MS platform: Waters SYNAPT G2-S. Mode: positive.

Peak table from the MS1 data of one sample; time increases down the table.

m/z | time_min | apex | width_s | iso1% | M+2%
909.185 | 0.37 | 1.5e3 | 25 | - | -
242.266 | 0.59 | 1.1e3 | 30 | - | -
760.161 | 0.67 | 4.1e3 | 79 | - | -
983.200 | 0.67 | 1.5e3 | 47 | - | -
908.192 | 0.67 | 2.2e3 | 4 | - | -
910.181 | 0.67 | 9.7e2 | 3 | - | -
487.469 | 0.87 | 2.2e3 | 66 | - | -
835.173 | 0.88 | 1.8e3 | 13 | - | -
909.186 | 0.88 | 1.5e3 | 13 | - | -
1057.211 | 1.03 | 1.4e3 | 16 | 57 | -
612.134 | 1.18 | 2.7e3 | 24 | - | -
483.141 | 1.18 | 1.0e3 | 2 | - | -
835.173 | 1.20 | 1.6e3 | 7 | - | -
687.149 | 1.21 | 1.8e3 | 18 | - | -
613.134 | 1.21 | 1.1e3 | 22 | - | -
710.147 | 1.21 | 9.3e2 | 2 | - | -
270.258 | 1.21 | 1.3e3 | 5 | - | -
550.586 | 1.22 | 1.2e3 | 17 | - | -
981.200 | 1.26 | 1.5e3 | 6 | - | -
909.193 | 1.26 | 9.3e2 | 3 | 74 | -
1055.207 | 1.27 | 1.0e3 | 3 | - | -
537.122 | 1.32 | 1.0e3 | 4 | - | -
835.175 | 1.34 | 1.7e3 | 14 | - | -
537.125 | 1.35 | 9.6e2 | 11 | - | -
326.355 | 1.35 | 9.6e2 | 5 | - | -
284.309 | 1.44 | 8.7e3 | 3 | 19 | -
908.187 | 1.44 | 2.6e3 | 19 | - | -
348.299 | 1.44 | 1.8e3 | 4 | 30 | -
834.176 | 1.47 | 2.5e3 | 5 | - | -
286.288 | 1.48 | 9.9e2 | 3 | 25 | -
980.202 | 1.49 | 2.3e3 | 4 | - | -
909.186 | 1.49 | 1.5e3 | 15 | 31 | -
214.236 | 1.49 | 5.2e3 | 4 | 13 | -
242.265 | 1.49 | 1.9e3 | 7 | - | -
258.259 | 1.49 | 3.6e3 | 4 | 17 | -
149.015 | 1.49 | 3.0e3 | 8 | - | -
593.292 | 1.52 | 6.8e3 | 4 | 26 | -
182.177 | 1.52 | 6.6e3 | 4 | - | -
240.214 | 1.52 | 6.4e3 | 4 | 17 | -
230.230 | 1.52 | 3.5e3 | 4 | - | -
268.243 | 1.52 | 2.1e3 | 3 | - | -
343.269 | 1.52 | 2.0e3 | 4 | - | -
400.311 | 1.52 | 1.1e3 | 4 | - | -
335.094 | 1.56 | 1.0e3 | 2 | - | -
611.301 | 1.56 | 6.0e3 | 4 | 31 | 12
194.103 | 1.56 | 2.0e3 | 20 | - | -
513.332 | 1.56 | 1.2e3 | 2 | 29 | -
633.281 | 1.58 | 1.1e3 | 4 | - | -
940.326 | 1.58 | 2.4e3 | 4 | 42 | 9
139.991 | 1.61 | 9.9e2 | 16 | - | -
111.083 | 1.61 | 1.8e3 | 6 | - | -
834.179 | 1.62 | 1.4e3 | 1 | - | -
760.169 | 1.64 | 1.0e3 | 2 | - | -
980.207 | 1.66 | 1.3e3 | 4 | - | -
1130.232 | 1.69 | 1.7e3 | 2 | - | -
1129.223 | 1.69 | 1.2e3 | 2 | - | -
983.205 | 1.73 | 9.6e2 | 2 | - | -
1131.222 | 1.76 | 1.1e3 | 3 | - | -
1132.223 | 1.80 | 9.4e2 | 8 | - | -
1057.212 | 1.87 | 1.2e3 | 2 | - | -
909.193 | 1.87 | 1.0e3 | 2 | - | -
1057.220 | 1.89 | 9.8e2 | 2 | - | -
752.177 | 1.89 | 1.4e3 | 28 | 33 | -
1131.227 | 1.90 | 1.3e3 | 8 | - | -
906.188 | 1.94 | 3.6e3 | 141 | - | -
981.201 | 1.94 | 2.9e3 | 29 | - | -
751.173 | 1.94 | 2.4e3 | 43 | - | -
1130.226 | 1.94 | 2.0e3 | 41 | - | -
1057.211 | 1.94 | 1.5e3 | 20 | 49 | -
242.265 | 1.94 | 1.3e3 | 25 | 22 | -
1054.213 | 1.95 | 2.2e3 | 42 | - | -
762.158 | 1.95 | 1.1e3 | 10 | - | -
834.173 | 1.97 | 3.6e3 | 31 | 55 | -
1055.214 | 1.97 | 2.5e3 | 31 | - | -
759.163 | 1.99 | 5.7e3 | 161 | - | -
1128.226 | 1.99 | 1.7e3 | 26 | - | -
980.200 | 2.00 | 3.0e3 | 28 | - | -
983.197 | 2.00 | 1.7e3 | 6 | - | -
355.042 | 2.00 | 1.1e3 | 14 | 22 | -
537.124 | 2.00 | 1.1e3 | 10 | - | -
214.237 | 2.00 | 2.6e3 | 30 | - | -
909.186 | 2.00 | 1.7e3 | 21 | 51 | 22
761.160 | 2.02 | 2.3e3 | 24 | - | -
687.147 | 2.02 | 1.8e3 | 10 | - | -
1056.212 | 2.04 | 2.5e3 | 25 | - | -
570.553 | 2.11 | 1.5e3 | 16 | - | -
688.144 | 2.13 | 9.4e2 | 19 | - | -
537.124 | 2.14 | 1.1e3 | 8 | - | -
684.149 | 2.16 | 7.5e3 | 148 | - | -
760.161 | 2.17 | 4.5e3 | 85 | - | -
1129.227 | 2.17 | 1.7e3 | 14 | - | -
514.494 | 2.17 | 2.1e4 | 21 | 39 | -
458.436 | 2.17 | 1.9e4 | 17 | 35 | -
486.465 | 2.17 | 1.2e4 | 18 | 40 | 9
758.162 | 2.17 | 7.3e3 | 90 | - | -
610.136 | 2.17 | 5.2e3 | 144 | - | -
833.175 | 2.17 | 4.5e3 | 28 | - | -
908.187 | 2.17 | 2.9e3 | 85 | - | -
269.078 | 2.17 | 1.1e3 | 15 | - | -
258.259 | 2.18 | 1.1e3 | 26 | - | -
984.197 | 2.18 | 9.2e2 | 6 | - | -
685.150 | 2.18 | 4.9e3 | 145 | - | -
832.175 | 2.22 | 4.7e3 | 168 | - | -
907.188 | 2.22 | 3.1e3 | 86 | - | -
982.199 | 2.22 | 2.6e3 | 57 | - | -
1056.222 | 2.22 | 1.6e3 | 7 | - | -
516.501 | 2.22 | 1.5e3 | 18 | - | -
402.378 | 2.22 | 1.1e3 | 16 | - | -
686.148 | 2.23 | 4.1e3 | 147 | - | -
611.137 | 2.23 | 3.0e3 | 132 | - | -
612.135 | 2.23 | 2.7e3 | 33 | - | -
550.585 | 2.23 | 1.8e3 | 29 | - | -
762.157 | 2.23 | 1.3e3 | 15 | 42 | -
460.442 | 2.24 | 1.0e3 | 13 | - | -
182.176 | 2.26 | 1.9e3 | 14 | - | -
326.353 | 2.33 | 2.7e3 | 19 | 30 | -
687.148 | 2.33 | 1.9e3 | 21 | - | -
613.133 | 2.33 | 1.0e3 | 9 | - | -
1057.215 | 2.33 | 1.1e3 | 10 | - | -
139.991 | 2.34 | 1.1e3 | 27 | - | -
388.364 | 2.35 | 1.4e3 | 12 | - | -
360.334 | 2.35 | 1.2e5 | 21 | 23 | 3
240.250 | 2.39 | 9.4e3 | 33 | - | -
332.305 | 2.41 | 6.4e5 | 33 | 23 | 2
115.949 | 2.41 | 9.1e2 | 24 | - | -
268.279 | 2.43 | 1.9e3 | 23 | - | -
388.366 | 2.43 | 1.1e3 | 4 | - | -
1057.205 | 2.45 | 1.0e3 | 4 | 41 | -
304.276 | 2.46 | 7.9e4 | 38 | - | -
305.279 | 2.47 | 1.6e4 | 30 | - | -
306.282 | 2.54 | 1.8e3 | 29 | - | -
284.309 | 2.56 | 6.1e3 | 31 | 22 | -
613.133 | 2.56 | 1.0e3 | 22 | - | -
241.253 | 2.57 | 1.7e3 | 17 | - | -
212.221 | 2.57 | 1.7e3 | 17 | - | -
335.316 | 2.57 | 1.0e3 | 4 | - | -
348.299 | 2.67 | 1.4e3 | 17 | - | -
835.173 | 2.67 | 1.5e3 | 24 | - | -
687.147 | 2.79 | 1.8e3 | 26 | - | -
1130.224 | 2.81 | 1.4e3 | 13 | - | -
1128.229 | 3.01 | 1.4e3 | 8 | - | -
1057.211 | 3.01 | 1.2e3 | 24 | 37 | -
536.123 | 3.02 | 2.3e3 | 123 | - | -
1130.228 | 3.02 | 1.2e3 | 23 | - | -
834.174 | 3.08 | 2.9e3 | 105 | - | -
112.887 | 3.08 | 1.6e3 | 77 | - | -
1129.226 | 3.09 | 1.1e3 | 10 | 53 | -
762.159 | 3.13 | 1.1e3 | 20 | - | -
269.079 | 3.13 | 9.3e2 | 10 | 18 | -
1054.214 | 3.30 | 2.1e3 | 27 | - | -
1131.224 | 3.30 | 1.1e3 | 3 | - | -
751.174 | 3.31 | 2.0e3 | 50 | - | -
241.253 | 3.31 | 1.0e3 | 41 | - | -
281.030 | 3.31 | 1.3e3 | 10 | - | -
1057.212 | 3.36 | 1.1e3 | 13 | - | -
1131.228 | 3.47 | 9.3e2 | 6 | - | -
687.148 | 3.47 | 1.5e3 | 34 | 46 | 20
980.208 | 3.47 | 1.5e3 | 3 | - | -
909.186 | 3.47 | 1.3e3 | 32 | 53 | -
1129.227 | 3.53 | 1.3e3 | 22 | - | -
612.135 | 3.66 | 1.9e3 | 45 | - | -
761.160 | 3.66 | 1.9e3 | 55 | - | -
1128.234 | 3.69 | 1.0e3 | 14 | - | -
1130.225 | 3.76 | 1.5e3 | 26 | - | -
1129.228 | 3.76 | 1.2e3 | 11 | - | -
835.173 | 3.77 | 1.5e3 | 4 | - | -
1057.213 | 3.77 | 1.1e3 | 20 | - | -
762.158 | 3.82 | 9.9e2 | 22 | - | -
285.312 | 3.82 | 9.7e2 | 16 | - | -
537.124 | 3.83 | 1.4e3 | 10 | - | -
149.015 | 3.97 | 2.0e3 | 134 | - | -
1129.227 | 4.03 | 1.2e3 | 10 | - | -
981.201 | 4.03 | 2.3e3 | 32 | - | -
687.152 | 4.04 | 1.3e3 | 5 | - | -
258.259 | 4.04 | 9.7e2 | 51 | - | -
111.083 | 4.09 | 1.2e3 | 14 | - | -
537.124 | 4.14 | 9.3e2 | 30 | - | -
1130.226 | 4.16 | 1.2e3 | 12 | - | -
907.188 | 4.21 | 2.3e3 | 33 | - | -
1131.233 | 4.21 | 9.8e2 | 3 | 50 | -
1056.214 | 4.25 | 2.0e3 | 14 | 56 | -
1055.217 | 4.26 | 1.7e3 | 9 | - | -
348.301 | 4.40 | 1.1e3 | 5 | - | -
760.163 | 4.41 | 2.7e3 | 5 | - | -
230.231 | 4.47 | 9.8e2 | 5 | - | -
909.186 | 4.47 | 1.3e3 | 31 | - | -
258.260 | 4.47 | 9.7e2 | 7 | - | -
751.174 | 4.48 | 2.0e3 | 60 | - | -
516.500 | 4.49 | 9.3e2 | 28 | - | -
1128.233 | 4.49 | 9.2e2 | 5 | 49 | -
983.199 | 4.54 | 1.1e3 | 16 | - | -
1056.219 | 4.59 | 1.2e3 | 9 | - | -
908.187 | 4.60 | 1.8e3 | 28 | 30 | -
1055.215 | 4.67 | 1.5e3 | 17 | - | -
752.177 | 4.67 | 1.1e3 | 32 | - | -
685.150 | 4.70 | 2.5e3 | 26 | - | -
241.253 | 4.71 | 1.2e3 | 22 | - | -
111.083 | 4.77 | 1.6e3 | 4 | - | -
835.174 | 4.83 | 1.1e3 | 15 | - | -
983.201 | 4.88 | 1.0e3 | 2 | 47 | -
